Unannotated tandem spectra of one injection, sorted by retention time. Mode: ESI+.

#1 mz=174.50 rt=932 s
59.050 15, 73.067 17, 77.040 15, 84.960 17, 91.054 15, 93.068 15
102.090 15, 105.072 17, 107.080 14, 122.024 16, 133.067 14, 135.044 41
135.097 28, 149.027 56, 149.116 19, 158.097 15, 158.156 100, 162.118 22
163.039 15, 163.119 18, 165.082 15, 171.147 15

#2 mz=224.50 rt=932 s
69.070 19, 73.064 21, 77.039 23, 91.055 24, 93.071 29, 129.066 22
141.002 28, 145.105 22, 149.024 100, 158.030 23, 159.065 31, 165.056 35
175.148 27, 177.129 19, 205.160 86, 206.161 30, 207.161 19, 214.093 22
214.255 98, 219.175 20, 220.183 35, 222.118 41

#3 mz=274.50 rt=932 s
57.070 5, 67.054 4, 71.085 4, 81.069 4, 95.084 3, 99.082 3
107.083 3, 121.029 4, 121.101 3, 133.100 3, 144.175 3, 147.117 4
149.023 100, 150.026 11, 185.129 3, 201.044 4, 205.085 6, 251.169 3
256.301 60, 257.303 11, 261.218 3, 270.280 3

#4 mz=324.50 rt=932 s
59.049 12, 81.068 5, 95.084 6, 112.894 5, 115.111 7, 121.100 6
135.117 6, 147.116 5, 173.153 13, 261.221 10, 277.216 19, 279.231 100
280.236 29, 295.224 31, 296.227 8, 297.240 20, 307.185 4, 307.248 38
308.251 11, 312.326 14, 314.339 9, 317.110 5

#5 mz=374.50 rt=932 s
85.028 22, 105.069 7, 149.021 15, 209.129 16, 268.261 20, 275.177 8
292.201 15, 293.190 22, 299.224 9, 302.187 34, 303.188 9, 351.190 40
352.191 8, 353.207 100, 354.210 28, 355.068 6, 355.208 20, 358.293 60
359.292 20, 370.294 71, 371.298 22, 372.298 7

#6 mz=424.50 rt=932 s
257.074 20, 258.079 4, 376.263 23, 377.266 8, 387.193 5, 395.298 5
407.305 4, 409.169 10, 409.286 9, 410.171 4, 410.290 4, 411.273 7
412.311 8, 413.304 5, 414.217 100, 415.222 37, 416.217 17, 417.217 8
417.263 7, 418.214 4, 419.233 4, 421.318 10

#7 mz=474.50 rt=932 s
147.065 7, 184.073 19, 221.083 6, 341.019 16, 385.307 6, 429.091 15
429.301 100, 430.094 7, 430.305 36, 443.304 7, 445.117 14, 447.317 12
451.168 9, 451.331 6, 453.172 6, 464.282 25, 465.300 27, 467.137 35
468.137 11, 468.308 34, 469.154 10, 469.309 20

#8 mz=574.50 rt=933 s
464.284 100, 465.283 27, 482.280 19, 551.185 27, 552.199 22, 553.259 33
553.304 24, 554.275 33, 555.276 39, 556.434 25, 557.271 22, 559.302 37
560.301 18, 561.315 20, 564.362 62, 565.362 21, 566.378 21, 567.161 69
567.267 21, 569.192 41, 569.286 22, 571.315 27

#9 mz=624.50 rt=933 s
221.083 20, 298.271 16, 337.235 38, 355.071 76, 356.075 28, 601.335 23
603.335 21, 604.359 20, 610.186 100, 611.183 58, 611.266 18, 612.183 56
613.180 20, 613.329 52, 614.306 24, 615.319 41, 615.446 23, 616.458 97
617.351 19, 617.458 41, 621.204 32, 621.417 18

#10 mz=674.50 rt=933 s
280.263 60, 298.272 37, 337.236 100, 351.196 51, 353.208 57, 354.201 28
376.264 37, 429.087 51, 651.372 99, 652.367 87, 653.361 36, 654.333 34
654.387 55, 657.314 66, 659.293 90, 660.342 44, 661.380 34, 663.350 33
668.189 32, 669.195 34, 671.343 31, 672.395 34

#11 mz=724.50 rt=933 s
337.231 43, 398.244 51, 409.168 53, 425.141 53, 426.136 41, 595.372 54
701.384 55, 703.586 70, 704.457 42, 705.383 75, 707.376 65, 709.400 48
710.396 100, 711.284 42, 711.349 40, 711.444 40, 712.452 44, 717.350 43
719.363 69, 720.408 48, 721.380 77, 722.360 51

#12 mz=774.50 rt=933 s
376.255 21, 398.238 14, 414.215 100, 415.215 32, 729.309 65, 730.324 28
753.489 16, 758.231 27, 759.235 18, 760.212 18, 761.240 15, 763.393 75
764.346 83, 765.340 36, 765.407 18, 766.389 19, 768.518 16, 769.306 75
770.322 35, 770.522 19, 771.336 15, 772.542 14

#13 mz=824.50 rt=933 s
416.219 54, 529.082 72, 802.509 62, 803.519 60, 804.484 100, 805.385 62
806.577 60, 809.456 65, 809.580 53, 810.392 62, 811.491 53, 812.544 90
813.396 58, 813.521 83, 814.336 58, 814.457 71, 815.530 72, 816.569 65
818.470 67, 819.394 90, 820.476 54, 821.445 54

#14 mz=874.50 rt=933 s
541.228 57, 545.046 93, 732.416 58, 850.746 56, 852.005 56, 853.038 75
853.411 62, 854.386 97, 855.404 69, 856.617 73, 857.314 100, 858.433 72
859.143 95, 859.350 79, 860.783 56, 861.164 63, 861.372 85, 863.553 75
864.440 54, 866.564 63, 870.072 57, 871.960 69

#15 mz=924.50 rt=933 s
120.081 65, 414.220 62, 416.218 78, 854.403 67, 902.155 62, 903.490 74
906.445 74, 908.125 67, 909.061 79, 909.528 82, 910.537 82, 911.223 74
911.564 97, 913.392 77, 915.466 87, 917.457 62, 917.791 60, 919.509 85
920.049 69, 920.581 67, 921.501 65, 922.516 100

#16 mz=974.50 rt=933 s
416.221 97, 702.342 86, 946.462 50, 948.386 48, 951.867 74, 952.497 43
956.529 60, 957.442 53, 959.474 53, 961.446 51, 962.117 80, 962.747 77
963.552 51, 965.771 48, 965.987 53, 967.554 68, 968.588 58, 970.856 63
971.222 100, 971.736 46, 972.153 61, 972.545 54

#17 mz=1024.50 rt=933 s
416.211 70, 702.337 91, 854.381 50, 1005.201 44, 1005.969 61, 1007.490 43
1010.331 49, 1010.541 100, 1011.483 46, 1011.913 51, 1012.706 57, 1013.575 68
1013.990 51, 1014.645 43, 1014.946 44, 1015.876 54, 1016.920 46, 1020.478 44
1020.957 40, 1021.374 51, 1021.960 83

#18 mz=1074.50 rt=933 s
248.124 38, 416.212 66, 702.345 100, 1026.822 42, 1051.207 39, 1051.641 36
1053.535 63, 1053.582 56, 1057.698 40, 1058.013 39, 1058.575 54, 1059.426 45
1060.519 50, 1061.367 50, 1061.701 68, 1062.818 50, 1063.486 51, 1063.818 39
1065.357 39, 1066.611 36, 1070.604 67, 1071.094 36

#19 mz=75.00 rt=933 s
51.022 2, 53.000 6, 53.037 5, 55.052 2, 58.065 3, 59.048 100
60.045 6, 60.061 3, 60.080 4, 61.029 21, 65.036 4, 69.042 20
70.024 3, 70.066 7, 72.042 5, 72.081 7

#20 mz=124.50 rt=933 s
55.054 8, 57.071 9, 58.064 90, 59.049 33, 59.072 25, 65.037 35
67.052 9, 70.064 8, 72.082 19, 73.064 19, 77.038 17, 78.035 11
79.052 14, 93.053 17, 104.068 12, 107.072 9, 109.009 16, 118.086 100
119.090 9, 121.029 16, 121.093 8, 122.097 17

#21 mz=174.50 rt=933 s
59.049 24, 73.066 35, 77.039 23, 81.068 21, 93.070 22, 102.090 21
105.069 27, 107.050 39, 115.053 21, 121.031 26, 124.096 21, 133.069 21
135.044 58, 135.100 28, 149.022 71, 150.080 25, 153.066 22, 157.090 20
158.095 33, 158.153 100, 162.111 31, 163.039 31

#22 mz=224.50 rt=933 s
91.053 23, 93.069 18, 95.083 25, 119.083 16, 121.061 17, 129.066 22
140.997 16, 145.100 16, 149.022 100, 159.065 32, 160.067 16, 165.052 29
175.143 19, 177.056 19, 177.124 18, 205.156 89, 206.162 22, 214.085 19
214.251 89, 217.105 16, 219.056 15, 220.176 25

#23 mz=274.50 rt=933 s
57.069 6, 71.084 3, 81.068 4, 95.084 4, 112.895 4, 121.029 6
133.099 3, 144.172 4, 147.115 8, 149.022 100, 150.026 14, 201.047 4
205.086 10, 256.228 4, 256.298 63, 257.301 17, 261.221 6, 262.233 4
265.182 4, 266.155 4, 267.161 4, 270.280 5

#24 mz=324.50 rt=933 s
59.049 13, 81.070 6, 95.085 6, 121.100 5, 133.099 5, 147.116 5
173.151 13, 243.207 5, 261.220 10, 277.217 17, 279.231 100, 280.235 24
281.240 5, 283.168 5, 295.226 31, 296.232 6, 297.243 22, 307.249 32
308.253 6, 312.322 15, 313.253 5, 314.337 7

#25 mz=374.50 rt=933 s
85.027 20, 105.068 6, 149.023 10, 209.128 8, 268.264 16, 275.178 8
292.205 11, 293.189 16, 302.187 28, 303.191 6, 351.193 40, 352.199 10
353.208 100, 354.213 28, 355.069 5, 355.210 22, 358.295 64, 359.299 16
365.168 7, 367.189 5, 370.295 71, 371.299 25

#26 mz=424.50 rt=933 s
257.072 21, 376.262 23, 377.262 5, 385.310 4, 403.225 3, 407.296 4
409.165 12, 409.278 8, 410.283 4, 411.224 4, 412.308 6, 413.183 5
413.312 5, 414.217 100, 415.221 27, 415.321 4, 416.216 16, 417.264 7
419.230 4, 420.277 4, 421.320 7, 422.321 5

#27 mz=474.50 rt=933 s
104.106 13, 184.072 44, 341.017 12, 429.092 9, 429.299 99, 430.086 7
430.302 36, 431.309 7, 445.124 9, 446.117 7, 447.306 14, 450.287 9
451.169 11, 453.181 7, 464.282 26, 465.296 26, 467.137 22, 467.239 9
468.137 9, 468.311 100, 469.312 34, 471.259 12

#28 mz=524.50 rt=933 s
147.064 17, 184.072 17, 281.051 59, 282.050 19, 415.041 17, 447.189 23
503.106 26, 503.271 84, 504.282 25, 505.275 23, 506.265 100, 507.090 36
507.264 39, 508.265 18, 509.282 21, 513.262 33, 515.292 100, 516.297 32
517.284 27, 518.318 29, 519.140 37, 519.311 17

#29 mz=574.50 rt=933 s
464.277 100, 465.283 21, 482.293 16, 500.302 14, 536.282 14, 551.196 23
551.258 18, 552.288 15, 553.244 29, 554.264 15, 555.286 16, 556.418 32
561.331 15, 563.330 24, 564.360 29, 566.234 17, 566.370 24, 567.158 62
567.264 16, 568.158 33, 569.190 36, 569.269 17

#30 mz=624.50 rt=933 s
221.087 19, 337.233 30, 355.074 79, 356.073 22, 599.442 18, 601.320 42
602.327 20, 603.348 19, 604.344 19, 605.344 24, 608.402 19, 610.184 100
611.182 60, 612.183 59, 613.192 22, 613.340 59, 614.332 19, 615.318 51
616.462 83, 617.464 55, 620.393 19, 621.214 28

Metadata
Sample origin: Homo sapiens
MS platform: TripleTOF 5600+
Method: SWATH positive mode
Material: serum
Clinical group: NASH with hepatocellular carcinoma
Project: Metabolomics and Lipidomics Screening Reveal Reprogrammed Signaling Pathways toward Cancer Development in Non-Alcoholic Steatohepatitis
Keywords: NASH, HCC, Cancer, Metabolomics
